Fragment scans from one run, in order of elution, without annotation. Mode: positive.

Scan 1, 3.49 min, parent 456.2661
ProductMz:
70.0638 86.0940 116.0667 141.0973 155.1125 169.1276 183.1064 197.1219 200.1324 201.1354 228.1263 229.1451 263.1299 282.1711 341.2067 360.1794
norm. int.:
8 13 13 9 15 9 13 6 100 11 29 10 31 3 5 21

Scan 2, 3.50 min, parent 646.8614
ProductMz:
70.0637 147.0714 173.1223 201.1165 226.1470 227.0950 244.1208 245.1235 438.2932 634.4072
norm. int.:
4 21 9 7 11 6 100 13 3 7

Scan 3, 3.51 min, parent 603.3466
ProductMz:
70.0637 86.0943 101.0674 129.0982 130.0459 147.0712 169.1270 197.1220 213.1154 216.0898 226.1463 227.0961 227.1533 244.1209 245.1232 296.1866 311.1620 325.2126 438.2945
norm. int.:
6 5 5 6 6 28 4 7 8 4 19 7 3 100 13 8 4 4 4

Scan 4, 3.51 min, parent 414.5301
ProductMz:
70.0640 84.0419 84.0779 86.0935 88.0356 102.0517 110.0677 116.0661 120.0776 127.0814 129.0981 131.1127 136.0338 139.0453 154.0434 155.0776 157.0555 166.0543 166.0806 176.1106 178.1255 181.0542 197.1205 199.0639 215.1302 217.0736 224.1655 226.1128 234.1173 235.1087 244.1203 245.0671 263.1299 264.1320 337.1414 382.1749
norm. int.:
27 27 21 30 23 21 83 30 26 14 71 13 17 22 18 13 14 17 11 21 11 38 18 13 14 32 11 19 10 21 14 14 100 18 12 11

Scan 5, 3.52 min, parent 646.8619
ProductMz:
70.0639 130.0454 147.0716 173.1227 201.1163 226.1474 227.0948 244.1209 245.1237 438.2937 634.4083
norm. int.:
5 4 23 11 8 14 6 100 12 4 7

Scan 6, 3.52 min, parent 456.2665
ProductMz:
70.0637 86.0938 98.0571 116.0664 126.0502 141.0971 155.1127 169.1279 183.1069 197.1216 200.1325 201.1358 228.1266 229.1456 263.1299 264.1328 341.2071 360.1797 361.1837
norm. int.:
14 14 4 14 6 10 19 20 13 14 100 11 29 10 64 6 5 48 4

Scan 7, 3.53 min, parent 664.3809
ProductMz:
84.0782 115.0826 129.0977 136.0709 181.0908 197.1591 198.1171 209.0852 226.1109 229.1469 240.0904 242.1412 243.1256 249.1516 277.1441 323.1592 337.1754 338.1782 341.2424 406.1908 408.2472 409.2497 418.2312 419.2330 434.1890 436.2408 437.2424 450.2560 451.2588 454.2517 521.3275 522.3311 549.3215 550.3243 551.3278 664.3811
norm. int.:
4 9 41 7 15 5 7 23 17 23 5 5 6 9 6 6 22 5 6 6 41 11 17 4 5 87 21 19 5 4 29 8 100 33 6 55

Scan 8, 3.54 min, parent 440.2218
ProductMz:
70.0639 84.0427 84.0778 86.0943 102.0519 116.0667 120.0775 129.0979 136.0715 166.0798 169.1281 170.1302 173.1214 181.0873 181.1277 195.1045 197.1222 198.1245 209.0839 215.1251 226.1466 231.1442 233.1181 247.1306 261.1156 263.1304 264.1310 274.1462 275.1356 292.1573 326.1602 327.1615 375.1854 389.2068 430.2243 436.2373
norm. int.:
67 6 27 10 11 12 11 100 11 10 74 13 6 6 15 10 42 7 11 7 26 7 7 8 14 96 11 11 7 9 36 7 8 7 10 7

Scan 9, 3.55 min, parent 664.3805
ProductMz:
70.0636 86.0933 115.0829 129.0982 136.0710 181.0907 198.1174 209.0851 217.1112 226.1112 229.1468 240.0886 242.1412 243.1245 249.1513 258.0999 260.1509 277.1449 306.1339 323.1592 337.1736 406.1916 407.1833 408.2471 409.2506 418.2309 434.1891 436.2407 437.2397 450.2571 454.2499 521.3270 522.3273 549.3207 550.3245 664.3818
norm. int.:
10 9 38 51 28 39 19 64 9 57 79 15 16 20 33 10 15 23 14 19 24 23 9 54 14 18 18 92 27 21 9 28 9 100 31 47

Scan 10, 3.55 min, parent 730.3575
ProductMz:
86.0940 131.1133 150.0530 199.1012 215.1296 225.1163 227.0944 228.0978 242.1414 243.1306 244.1232 263.1335 312.1809 340.1755 341.1771 468.2291 489.2217 490.2246 491.2232 581.3101
norm. int.:
8 9 4 14 4 6 67 8 21 3 4 15 4 36 8 5 100 23 7 8

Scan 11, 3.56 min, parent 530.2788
ProductMz:
70.0636 116.0674 120.0764 129.0974 136.0700 141.0970 143.1138 147.0711 159.0868 169.0919 171.1070 187.1003 217.1257 218.1289 219.1393 226.1482 244.1183 245.1204 246.1221 247.1359 263.1310 264.1353 268.1571 316.1558 360.1793 361.1835 387.2289 431.2169
norm. int.:
17 15 21 5 10 6 10 6 7 8 11 4 100 15 8 5 6 73 11 7 36 3 18 7 35 6 5 7

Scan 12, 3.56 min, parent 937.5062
ProductMz:
197.1218 213.1164 214.1193 230.1059 296.1865 298.1651 312.1838 331.1488 395.2525 396.2512 397.2316 430.2158 496.2975 497.3001 527.2667 529.2834 607.3593 608.3206 609.3176 624.3539 626.3306 627.3348 697.4026 707.3864 708.3873 709.3802 725.3965 726.3991 727.4022 937.5061
norm. int.:
8 27 3 7 20 5 5 13 22 6 8 9 10 4 8 3 4 9 4 5 28 10 5 29 14 3 100 41 11 31

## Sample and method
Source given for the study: food metagenome
Instrument: maXis
Preparation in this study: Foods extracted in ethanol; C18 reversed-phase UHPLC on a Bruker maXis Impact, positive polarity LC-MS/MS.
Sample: method: C18 RP-UHPLC, positive mode, maXis Impact; material: food; extract: ethanol; dose: 10x dilution
Dataset: FOOD Project - Plate 1
Accession: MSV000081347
